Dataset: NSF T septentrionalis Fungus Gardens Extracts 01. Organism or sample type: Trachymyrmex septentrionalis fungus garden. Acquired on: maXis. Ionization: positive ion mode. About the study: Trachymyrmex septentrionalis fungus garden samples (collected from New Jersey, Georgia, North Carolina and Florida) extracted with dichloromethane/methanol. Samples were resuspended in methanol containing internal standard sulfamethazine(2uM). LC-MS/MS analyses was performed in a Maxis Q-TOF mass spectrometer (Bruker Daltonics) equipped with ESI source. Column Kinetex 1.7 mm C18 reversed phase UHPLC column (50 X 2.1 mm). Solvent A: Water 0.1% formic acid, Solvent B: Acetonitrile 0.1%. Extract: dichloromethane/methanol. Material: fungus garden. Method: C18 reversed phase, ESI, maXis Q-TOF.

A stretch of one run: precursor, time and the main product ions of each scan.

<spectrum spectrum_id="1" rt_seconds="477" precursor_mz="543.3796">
<mz_values>389.245 447.296 505.344 313.200 448.297 233.172 506.326 376.329 331.205 426.329 429.277 488.325 424.487 371.245 211.031 284.278 347.227 447.346 321.242 372.244 425.302 377.325</mz_values>
<intensity_values>1000 807 382 367 217 204 134 127 124 113 112 105 99 97 91 85 85 81 80 80 80 78</intensity_values>
</spectrum>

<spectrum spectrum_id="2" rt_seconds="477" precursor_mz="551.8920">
<mz_values>447.289 389.250 331.211 505.332 313.200 329.197 327.176 371.233 273.163 309.234 390.253 464.670 189.164 405.228 226.009 234.182 330.065 278.138 429.288 484.345 448.296 239.232</mz_values>
<intensity_values>1000 867 727 363 304 247 181 169 160 153 146 144 135 130 127 127 127 124 117 115 113 109</intensity_values>
</spectrum>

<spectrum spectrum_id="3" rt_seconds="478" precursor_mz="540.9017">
<mz_values>447.291 389.254 505.339 448.296 445.278 331.210 506.329 255.153 504.322 387.229 273.176 234.182 390.262 273.206 292.222 485.298 234.143 435.208 371.237 449.294 285.224 235.183</mz_values>
<intensity_values>1000 969 582 544 278 277 234 200 177 152 150 149 142 135 135 131 125 125 122 118 117 115</intensity_values>
</spectrum>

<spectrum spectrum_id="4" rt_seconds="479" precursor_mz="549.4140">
<mz_values>447.293 389.254 313.193 547.411 505.322 331.208 254.064 367.267 387.236 332.219 483.345 330.217 487.220 506.339 372.245 215.167 390.251 255.159 233.183 303.231 310.687 227.176</mz_values>
<intensity_values>1000 691 355 338 329 322 294 263 260 225 212 208 203 203 192 176 176 170 168 157 144 143</intensity_values>
</spectrum>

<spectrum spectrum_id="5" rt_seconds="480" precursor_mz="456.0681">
<mz_values>207.005 289.082 290.088 272.056 255.098 179.995 191.994 315.236 181.001 219.213 182.008 208.006 256.098 228.082 245.148 257.110 185.132 312.998 199.112 208.996 268.220 191.110</mz_values>
<intensity_values>1000 966 345 332 231 222 200 165 164 147 117 110 103 87 82 81 75 62 54 46 41 38</intensity_values>
</spectrum>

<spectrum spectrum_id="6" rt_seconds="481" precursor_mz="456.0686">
<mz_values>289.083 207.005 255.095 272.058 191.994 208.009 179.994 315.232 290.087 180.999 191.107 228.075 209.003 256.102 312.990 182.009 227.064 212.045 173.094 257.109 183.013 405.275</mz_values>
<intensity_values>1000 677 677 348 331 246 242 238 213 197 127 104 102 102 87 86 84 68 65 60 60 60</intensity_values>
</spectrum>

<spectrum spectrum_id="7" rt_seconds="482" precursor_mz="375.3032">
<mz_values>198.959 249.161 200.956 199.965 209.144 211.146 373.231 220.134 222.150 174.046 360.288 207.124 337.286 223.106 373.107 213.985 183.114 234.141 331.176 373.440</mz_values>
<intensity_values>1000 365 271 210 188 186 175 169 164 129 122 120 109 105 105 98 92 88 68 50</intensity_values>
</spectrum>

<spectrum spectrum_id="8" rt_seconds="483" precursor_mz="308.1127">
<mz_values>308.114 167.994 254.869 290.103 169.994 226.121 174.136 213.121 228.244</mz_values>
<intensity_values>1000 263 194 180 138 130 100 63 47</intensity_values>
</spectrum>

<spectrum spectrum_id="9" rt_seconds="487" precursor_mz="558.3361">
<mz_values>239.143 343.207 263.241 245.224 344.210 240.141 391.353 266.137 289.251 307.262 330.266 225.130 204.147 477.385 538.357 435.339 253.146 491.401 179.141 359.322 215.181 271.241</mz_values>
<intensity_values>1000 362 159 120 100 88 81 80 76 75 73 70 68 66 57 56 56 54 53 53 50 50</intensity_values>
</spectrum>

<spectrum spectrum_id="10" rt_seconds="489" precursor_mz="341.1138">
<mz_values>259.035 261.036 226.054 241.194 260.036 265.078 242.203 184.113 215.182 308.157 206.098 341.111 187.150 181.060 309.139 255.101 241.058 337.214 206.185 227.053 265.159 208.996</mz_values>
<intensity_values>1000 160 149 141 136 62 45 41 37 35 35 34 34 34 34 31 29 27 25 25 23 23</intensity_values>
</spectrum>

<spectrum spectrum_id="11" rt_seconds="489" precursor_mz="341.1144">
<mz_values>259.035 241.194 226.057 260.039 242.199 261.035 227.064 215.024 206.191 183.089 206.102 167.992 313.215 209.014 257.226 341.112 185.129 207.096 213.091 257.284 201.020 225.988</mz_values>
<intensity_values>1000 518 181 109 86 71 49 41 40 38 37 36 35 29 29 29 28 26 26 25 24 23</intensity_values>
</spectrum>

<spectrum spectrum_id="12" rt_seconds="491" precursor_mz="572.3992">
<mz_values>447.295 389.255 563.373 505.332 331.207 311.292 569.471 448.300 234.182 564.385 233.174 569.867 266.142 429.280 369.360 491.149 561.368 368.352 371.242 313.209 291.217 309.236</mz_values>
<intensity_values>1000 657 575 466 389 366 272 269 268 267 258 254 246 234 227 218 215 211 199 195 187 184</intensity_values>
</spectrum>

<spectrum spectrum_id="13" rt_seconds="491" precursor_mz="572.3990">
<mz_values>389.249 447.294 563.378 505.329 390.248 506.336 448.298 331.210 309.229 561.363 371.235 503.313 570.382 255.155 313.199 293.170 507.325 233.172 569.472 183.025 564.390 236.057</mz_values>
<intensity_values>1000 641 536 423 329 262 254 242 204 196 178 143 134 116 109 88 88 87 84 84 83 82</intensity_values>
</spectrum>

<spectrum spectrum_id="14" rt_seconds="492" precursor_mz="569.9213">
<mz_values>368.351 369.354 389.249 505.334 447.293 311.295 331.211 371.244 313.196 266.141 563.370 233.171 564.382 197.116 445.267 407.288 448.304 347.219 309.229 370.362 367.265 424.277</mz_values>
<intensity_values>1000 612 382 343 326 207 205 148 141 123 109 109 107 90 76 74 70 69 69 64 64 64</intensity_values>
</spectrum>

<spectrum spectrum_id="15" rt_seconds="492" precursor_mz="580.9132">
<mz_values>505.331 389.248 447.297 563.376 390.256 313.199 506.331 579.368 429.282 281.176 192.151 273.159 257.232 477.351 445.277 393.216 503.319 487.218 215.157 503.346 531.279 561.362</mz_values>
<intensity_values>1000 819 790 709 589 449 304 234 214 191 188 184 182 171 157 156 156 151 147 147 147 145</intensity_values>
</spectrum>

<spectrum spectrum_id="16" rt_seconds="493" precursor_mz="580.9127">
<mz_values>447.290 389.252 563.380 505.332 506.334 390.259 331.210 545.361 448.288 329.187 233.175 371.234 192.154 449.292 367.268 564.375 503.322 373.245 332.208 579.353 339.212 387.237</mz_values>
<intensity_values>1000 968 957 658 402 351 341 196 164 163 161 160 147 146 142 134 128 127 121 117 112 104</intensity_values>
</spectrum>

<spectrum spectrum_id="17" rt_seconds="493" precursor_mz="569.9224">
<mz_values>368.353 447.292 389.251 369.353 505.331 311.296 563.382 506.333 567.389 331.209 335.164 545.368 425.311 390.251 313.190 233.177 215.160 429.280 329.194 311.364 561.355 568.387</mz_values>
<intensity_values>1000 429 387 289 259 255 176 148 145 130 127 102 92 91 76 71 66 65 64 63 63 63</intensity_values>
</spectrum>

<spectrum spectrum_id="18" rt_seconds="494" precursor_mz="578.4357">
<mz_values>389.254 447.292 505.337 563.375 445.281 506.333 448.301 517.299 507.340 503.312 543.355 239.232 508.344 541.141 545.356 505.291 320.204 487.308 220.007 293.165 390.252 214.046</mz_values>
<intensity_values>1000 980 581 474 339 255 251 235 198 190 185 183 161 161 161 146 145 143 140 140 140 131</intensity_values>
</spectrum>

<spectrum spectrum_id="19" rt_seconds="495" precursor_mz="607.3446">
<mz_values>607.344 604.886 604.380 287.196 308.269 403.161 560.393 552.306 353.904 605.392 305.250 380.159 336.141 477.309 297.996 449.196 605.448 184.133 435.201 551.319 309.274 403.229</mz_values>
<intensity_values>1000 52 49 40 37 31 31 28 27 27 27 27 25 23 23 23 23 22 21 21 19 19</intensity_values>
</spectrum>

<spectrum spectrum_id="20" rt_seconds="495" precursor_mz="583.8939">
<mz_values>583.892 447.293 563.369 506.339 389.247 390.256 448.294 313.216 453.321 371.239 505.329 483.234 488.327 364.306 177.120 298.994 466.967 216.171 176.090 255.148 449.316 564.414</mz_values>
<intensity_values>1000 151 103 99 83 70 56 54 51 50 45 39 37 35 32 32 30 28 27 27 26 26</intensity_values>
</spectrum>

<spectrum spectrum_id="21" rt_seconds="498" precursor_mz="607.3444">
<mz_values>607.344 435.196 379.174 551.317 406.209 311.286 604.854 330.162 605.415 369.110 307.198 578.375 193.042 407.198 484.664 604.320 311.068 415.225 572.334 254.161 211.102 503.330</mz_values>
<intensity_values>1000 57 31 19 16 13 13 12 12 11 11 11 10 10 10 10 9 9 8 8 8 8</intensity_values>
</spectrum>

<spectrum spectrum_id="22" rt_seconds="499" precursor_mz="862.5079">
<mz_values>804.553 745.479 746.480 599.502 622.481 621.484 805.555 502.329 806.557 860.426 659.292 263.250 747.493 600.512 614.248 826.445 601.515 258.138 805.722 303.139 223.105 355.246</mz_values>
<intensity_values>1000 748 298 283 247 170 163 148 141 131 117 116 112 108 95 95 91 85 80 75 70 70</intensity_values>
</spectrum>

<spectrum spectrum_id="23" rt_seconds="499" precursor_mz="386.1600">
<mz_values>260.019 386.161 261.024 384.325 187.151 167.991 246.098 248.070 343.279 225.170 193.128 185.133 216.896 339.155 173.131 323.054 196.167 179.047 243.176 302.254 227.089 199.156</mz_values>
<intensity_values>1000 870 292 272 145 140 140 116 113 106 96 87 85 83 80 75 74 73 71 68 65 63</intensity_values>
</spectrum>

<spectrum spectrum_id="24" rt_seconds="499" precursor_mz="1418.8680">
<mz_values>782.570 783.572 184.074 784.569 785.581 804.553 786.595 805.572 760.487 782.668</mz_values>
<intensity_values>1000 522 179 131 46 40 39 30 21 21</intensity_values>
</spectrum>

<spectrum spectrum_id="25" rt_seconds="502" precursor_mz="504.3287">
<mz_values>504.333 444.303 392.204 236.125 290.199 254.141 445.303 332.184 305.172 190.124 181.118 221.133 442.292 333.066 502.302 289.193 192.104 446.316 393.194 237.128 334.200 333.201</mz_values>
<intensity_values>1000 972 474 383 350 343 333 280 272 224 185 182 182 180 176 174 163 154 152 150 146 144</intensity_values>
</spectrum>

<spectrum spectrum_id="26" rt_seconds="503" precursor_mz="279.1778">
<mz_values>211.135 223.109 224.120 201.051 238.107</mz_values>
<intensity_values>1000 401 345 310 241</intensity_values>
</spectrum>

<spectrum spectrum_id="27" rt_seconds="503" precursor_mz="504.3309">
<mz_values>504.334 392.207 444.307 332.182 236.123 393.195 254.138 228.117 445.324 447.254 335.195 338.197 245.155 247.092 394.206 289.193 301.220 305.182 180.140 329.003 245.096 193.156</mz_values>
<intensity_values>1000 474 398 256 210 209 161 143 139 135 126 126 118 118 116 115 114 114 112 111 109 104</intensity_values>
</spectrum>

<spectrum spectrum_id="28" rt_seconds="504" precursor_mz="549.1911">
<mz_values>395.055 228.071 224.023 377.041 396.061 184.038 225.022 167.988 379.051 378.160 378.050 276.044 180.099 451.380 239.153 339.225 382.206 208.004 446.280 349.056 547.214 365.201</mz_values>
<intensity_values>1000 501 388 273 227 226 224 214 213 151 146 122 120 120 116 108 108 104 101 96 94 92</intensity_values>
</spectrum>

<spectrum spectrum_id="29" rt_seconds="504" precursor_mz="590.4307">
<mz_values>530.351 531.347 233.176 280.159 399.393 304.314 389.202 532.362 205.201 234.151 281.160 317.153 396.138 559.748 278.137 575.296 301.162 244.158 425.241 418.351 479.270 177.056</mz_values>
<intensity_values>1000 744 636 513 435 370 351 328 321 273 273 273 266 250 247 244 240 234 234 218 218 214</intensity_values>
</spectrum>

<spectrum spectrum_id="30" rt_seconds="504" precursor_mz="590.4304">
<mz_values>530.347 233.177 588.422 280.153 285.077 479.247 452.176 367.273 243.121 310.229 244.130 332.194 418.217 367.184 206.132 231.209 236.108 463.273 309.188 531.410 249.113 293.179</mz_values>
<intensity_values>1000 654 593 439 382 266 260 234 217 211 209 209 187 185 177 177 173 173 171 169 167 167</intensity_values>
</spectrum>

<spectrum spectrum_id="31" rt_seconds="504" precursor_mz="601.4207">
<mz_values>447.291 505.333 563.378 448.298 413.214 585.363 389.252 313.202 371.244 429.286 506.333 565.386 331.217 233.175 446.264 586.391 218.120 217.181 186.123 237.130 344.204 543.373</mz_values>
<intensity_values>1000 776 576 362 324 317 316 281 246 234 211 205 179 130 129 129 121 114 109 104 101 99</intensity_values>
</spectrum>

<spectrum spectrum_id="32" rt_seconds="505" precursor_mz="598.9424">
<mz_values>389.248 447.295 505.336 563.376 233.174 506.340 273.167 487.326 313.203 367.276 445.281 331.210 390.253 429.282 423.279 371.237 585.348 541.690 309.235 245.113 470.205 313.112</mz_values>
<intensity_values>1000 785 745 481 411 362 293 286 268 257 218 217 209 196 193 187 174 165 163 152 152 151</intensity_values>
</spectrum>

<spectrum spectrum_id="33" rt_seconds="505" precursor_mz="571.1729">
<mz_values>571.171 399.031 404.184 298.164 377.039 502.340 206.012 337.205 326.173 262.138 207.132 216.133 503.317 556.517 245.197 401.022 286.231 504.350 437.284 565.376 264.006 329.042</mz_values>
<intensity_values>1000 351 319 246 158 134 111 102 101 94 87 87 87 87 81 78 74 73 70 69 65 63</intensity_values>
</spectrum>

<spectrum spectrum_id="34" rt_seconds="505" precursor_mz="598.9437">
<mz_values>389.249 447.291 563.376 429.283 331.211 505.344 545.362 390.257 233.176 506.333 371.241 564.360 503.324 448.308 430.282 269.145 483.343 273.204 561.385 323.298 309.218 350.043</mz_values>
<intensity_values>1000 981 531 501 376 346 330 302 283 247 240 227 220 214 209 203 194 175 154 149 147 143</intensity_values>
</spectrum>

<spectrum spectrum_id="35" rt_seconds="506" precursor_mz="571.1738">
<mz_values>571.173 399.027 404.194 377.051 232.033 400.026 401.023 234.147 569.533 346.117 363.167 502.323 244.009 281.146 327.017 393.283 203.105 296.278 389.250 412.986 280.157 280.212</mz_values>
<intensity_values>1000 243 138 112 84 78 74 73 70 66 65 65 62 60 57 50 50 49 47 46 45 44</intensity_values>
</spectrum>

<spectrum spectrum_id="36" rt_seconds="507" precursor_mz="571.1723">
<mz_values>571.172 569.526 399.026 404.186 377.048 401.028 405.194 331.215 232.043 400.031 378.150 406.194 295.294 369.164 380.162 407.346 241.157 399.277 279.208 313.199 283.143 331.304</mz_values>
<intensity_values>1000 425 414 409 212 135 133 119 106 75 64 58 50 47 46 44 43 41 40 39 38 38</intensity_values>
</spectrum>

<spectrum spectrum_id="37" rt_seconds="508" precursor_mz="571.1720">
<mz_values>571.170 399.024 569.527 404.186 377.042 331.212 317.255 406.182 401.027 405.194 400.030 379.050 503.337 244.012 281.264 281.141 337.212 370.155 295.199 399.801 349.219 297.235</mz_values>
<intensity_values>1000 328 318 283 118 91 67 62 59 58 57 54 54 48 47 46 44 44 43 42 41 38</intensity_values>
</spectrum>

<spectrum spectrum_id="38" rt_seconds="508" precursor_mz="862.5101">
<mz_values>804.555 805.554 745.475 621.483 262.050 746.477 622.490 806.560 599.503 747.492 263.047 827.461 454.302 192.143 437.223 623.480 768.444 859.566 452.178 679.440 466.234 481.170</mz_values>
<intensity_values>1000 665 548 404 386 223 198 177 141 101 77 54 49 46 45 44 44 39 38 38 37 37</intensity_values>
</spectrum>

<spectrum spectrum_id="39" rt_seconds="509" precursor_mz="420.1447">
<mz_values>364.083 316.083 253.159 420.146 365.080 254.164 225.162 260.020 167.996 317.089 286.030 366.075 226.180 342.090 193.099 402.180 276.079 169.099 341.196 204.035 182.938 225.029</mz_values>
<intensity_values>1000 901 766 582 345 325 306 288 238 216 215 197 174 164 139 124 119 115 113 106 102 98</intensity_values>
</spectrum>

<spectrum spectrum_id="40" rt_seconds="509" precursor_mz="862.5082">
<mz_values>804.547 745.476 621.488 805.558 746.479 622.488 806.560 599.497 262.044 808.580 747.479 465.238 623.488 600.507 604.553 826.456 541.284 502.327 503.317 827.447 263.232 265.100</mz_values>
<intensity_values>1000 686 471 409 271 264 204 186 127 117 106 71 68 67 53 53 52 49 44 43 43 42</intensity_values>
</spectrum>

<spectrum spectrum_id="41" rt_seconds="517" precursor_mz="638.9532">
<mz_values>447.293 505.326 389.248 506.338 621.420 563.373 331.208 414.224 279.175 445.274 313.194 474.144 486.310 619.396 353.143 448.291 636.568 474.195 564.386 335.168 618.954 371.221</mz_values>
<intensity_values>1000 524 411 338 317 315 275 247 232 223 187 185 181 174 170 170 168 166 164 158 158 151</intensity_values>
</spectrum>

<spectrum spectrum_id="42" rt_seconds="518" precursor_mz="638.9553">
<mz_values>389.251 505.336 621.413 233.175 447.295 313.196 563.379 636.382 186.130 448.304 561.358 425.310 371.237 387.261 503.333 343.163 390.248 335.115 387.234 506.338 299.160 564.381</mz_values>
<intensity_values>1000 862 661 534 459 396 382 307 306 302 256 242 226 214 212 193 184 180 180 177 168 168</intensity_values>
</spectrum>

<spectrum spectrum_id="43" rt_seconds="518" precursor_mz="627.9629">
<mz_values>447.294 389.253 505.330 621.421 313.199 563.372 308.146 331.214 506.333 564.381 291.223 561.352 390.252 309.156 387.232 367.272 425.310 377.228 316.237 448.290 619.411 459.334</mz_values>
<intensity_values>1000 768 677 443 428 412 388 379 271 263 258 234 226 217 199 189 183 175 169 166 162 161</intensity_values>
</spectrum>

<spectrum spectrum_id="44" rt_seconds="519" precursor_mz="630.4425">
<mz_values>563.374 447.291 505.330 389.247 622.416 561.363 621.417 429.275 233.177 564.380 506.337 313.201 299.206 445.283 371.237 387.236 390.252 229.162 231.153 204.156 191.143 502.334</mz_values>
<intensity_values>1000 874 750 655 378 311 284 263 228 228 222 214 201 191 186 169 165 142 141 138 136 133</intensity_values>
</spectrum>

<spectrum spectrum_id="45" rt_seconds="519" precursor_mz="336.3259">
<mz_values>336.323 254.249 237.222 219.214 255.265 256.259 220.207 252.233 212.240 280.265 212.261 210.221 170.191 210.184 236.239 284.293 182.153 224.202 296.341 222.170</mz_values>
<intensity_values>1000 707 356 262 239 146 78 77 72 65 59 57 48 46 42 40 33 31 30 25</intensity_values>
</spectrum>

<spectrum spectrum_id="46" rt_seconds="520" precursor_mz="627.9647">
<mz_values>447.295 389.249 505.332 621.414 233.174 215.163 561.358 506.329 425.309 563.381 448.295 332.218 292.218 622.420 197.119 331.209 295.151 487.328 390.277 387.239 313.210 308.153</mz_values>
<intensity_values>1000 853 584 450 409 316 293 266 243 243 213 205 198 182 174 159 155 152 142 140 139 136</intensity_values>
</spectrum>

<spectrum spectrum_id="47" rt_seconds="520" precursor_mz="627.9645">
<mz_values>389.252 447.292 505.342 563.367 621.422 448.296 233.177 561.359 331.205 506.339 313.199 445.271 311.291 564.376 487.313 563.421 371.241 620.401 186.122 626.366 407.296 291.146</mz_values>
<intensity_values>1000 895 581 557 524 344 337 317 243 239 225 224 209 205 200 175 173 169 154 149 148 142</intensity_values>
</spectrum>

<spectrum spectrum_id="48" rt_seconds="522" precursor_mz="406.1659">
<mz_values>239.178 183.117 167.994 240.184 197.134 406.161 184.121 291.174 360.180 171.112 272.210 227.113 293.028 168.995 222.130 195.113 199.110 334.317 218.100 273.183 294.069 313.268</mz_values>
<intensity_values>1000 602 320 266 118 98 96 85 85 78 78 76 72 68 66 65 65 62 61 60 60 59</intensity_values>
</spectrum>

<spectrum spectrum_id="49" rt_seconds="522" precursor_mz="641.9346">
<mz_values>641.932 505.336 389.247 563.375 448.299 311.293 564.394 622.417 621.413 447.293 390.258 298.279 487.322 619.396 545.364 598.264 429.290 466.306 514.214 640.414 546.381 255.157</mz_values>
<intensity_values>1000 130 122 122 86 81 66 63 59 53 48 47 43 42 36 34 33 32 31 31 31 30</intensity_values>
</spectrum>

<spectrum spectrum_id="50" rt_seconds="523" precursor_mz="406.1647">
<mz_values>239.180 240.184 167.994 245.152 184.120 349.166 235.086 372.180 241.210 181.103 201.157 169.002 404.181 197.127 404.420 267.207 296.207 406.159 356.298 227.126 241.126 183.112</mz_values>
<intensity_values>1000 404 349 135 133 129 123 121 115 109 108 107 107 105 102 95 95 95 92 89 84 74</intensity_values>
</spectrum>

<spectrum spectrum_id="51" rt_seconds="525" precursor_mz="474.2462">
<mz_values>418.182 474.243 191.144 419.188 225.130 192.144 226.141 393.266 323.250 268.076 245.154 285.109 185.140 421.182 348.132 206.124 315.263 307.101 183.080 219.202 311.208 203.101</mz_values>
<intensity_values>1000 758 539 214 85 66 50 46 44 40 39 39 38 36 34 33 33 33 33 31 30 30</intensity_values>
</spectrum>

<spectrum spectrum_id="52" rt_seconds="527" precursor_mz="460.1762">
<mz_values>237.127 356.111 209.135 293.191 238.132 294.191 215.142 222.103 357.115 358.108 404.107 210.129 300.055 458.302 267.069 317.253 201.163 183.119 194.109 320.996 289.272 320.072</mz_values>
<intensity_values>1000 405 221 189 188 83 79 73 72 63 49 45 37 32 29 25 25 25 24 24 23 23</intensity_values>
</spectrum>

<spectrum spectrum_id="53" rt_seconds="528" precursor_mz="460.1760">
<mz_values>237.127 356.112 209.131 293.189 222.102 294.194 460.178 210.135 238.134 404.106 215.143 357.115 195.116 189.130 359.104 279.177 267.068 300.047 382.125 405.111 217.159 280.171</mz_values>
<intensity_values>1000 463 312 279 161 126 98 95 90 66 56 51 43 39 28 27 27 26 25 25 24 24</intensity_values>
</spectrum>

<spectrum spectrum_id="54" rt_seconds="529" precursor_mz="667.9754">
<mz_values>563.377 389.247 447.288 505.334 621.420 233.176 346.314 503.313 447.329 231.195 564.390 665.419 313.189 367.263 428.276 399.210 622.467 362.354 634.214 186.120 448.401 290.262</mz_values>
<intensity_values>1000 914 882 786 706 685 650 564 522 453 439 426 384 381 377 356 346 336 308 291 291 270</intensity_values>
</spectrum>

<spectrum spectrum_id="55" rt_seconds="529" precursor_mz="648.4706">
<mz_values>324.327 646.451 645.432 193.143 213.160 292.218 601.245 461.308 426.297 603.419 323.199 595.249 583.176 261.055 427.277 283.181 645.886 373.170 367.267 462.315 600.424 491.298</mz_values>
<intensity_values>1000 231 223 182 180 180 173 144 142 142 135 132 130 127 125 123 123 120 113 113 110 106</intensity_values>
</spectrum>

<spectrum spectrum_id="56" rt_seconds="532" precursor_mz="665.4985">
<mz_values>389.253 447.292 621.420 233.173 505.331 331.207 255.160 313.200 564.381 503.318 309.230 193.083 563.374 350.265 324.245 371.249 448.292 186.128 662.385 504.317 203.178 663.435</mz_values>
<intensity_values>1000 942 760 583 534 484 359 328 318 280 271 236 218 215 208 206 203 200 198 195 193 183</intensity_values>
</spectrum>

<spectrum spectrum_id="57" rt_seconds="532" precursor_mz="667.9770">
<mz_values>447.294 505.336 389.257 621.417 506.342 563.374 561.361 331.209 234.184 233.173 448.291 313.199 387.234 390.253 564.366 503.312 367.265 273.205 487.322 186.126 666.389 368.273</mz_values>
<intensity_values>1000 684 623 365 328 318 315 275 248 232 207 190 176 166 166 129 127 126 121 120 113 108</intensity_values>
</spectrum>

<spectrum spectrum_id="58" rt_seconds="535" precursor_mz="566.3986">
<mz_values>295.207 191.141 239.146 399.266 400.265 276.154 319.216 275.030 345.177 217.161 466.283 183.118 192.145 403.124 184.085 312.912 248.133 564.536 373.280 308.161 282.270 296.213</mz_values>
<intensity_values>1000 914 358 253 251 171 153 149 134 132 131 125 125 122 119 119 116 116 113 107 105 103</intensity_values>
</spectrum>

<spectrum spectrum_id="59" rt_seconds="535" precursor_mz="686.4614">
<mz_values>279.121 445.183 335.183 219.171 446.190 336.190 280.123 447.188 297.133 207.196 298.147 415.174 428.175 391.250 199.033 220.180 267.115 605.451 185.131 373.104 351.272 684.457</mz_values>
<intensity_values>1000 632 218 202 182 177 158 107 105 97 90 90 86 74 69 67 66 61 59 55 54 54</intensity_values>
</spectrum>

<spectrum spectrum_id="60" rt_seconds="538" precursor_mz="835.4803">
<mz_values>835.482 575.503 236.030 576.504 663.326 643.378 831.471 441.315 561.471 815.517 315.948 239.240 833.508 464.155 611.262 177.112 790.524 204.145 265.060 283.269 313.293 247.924</mz_values>
<intensity_values>1000 109 24 18 13 11 10 9 9 9 9 9 8 8 8 8 8 8 8 7 7 7</intensity_values>
</spectrum>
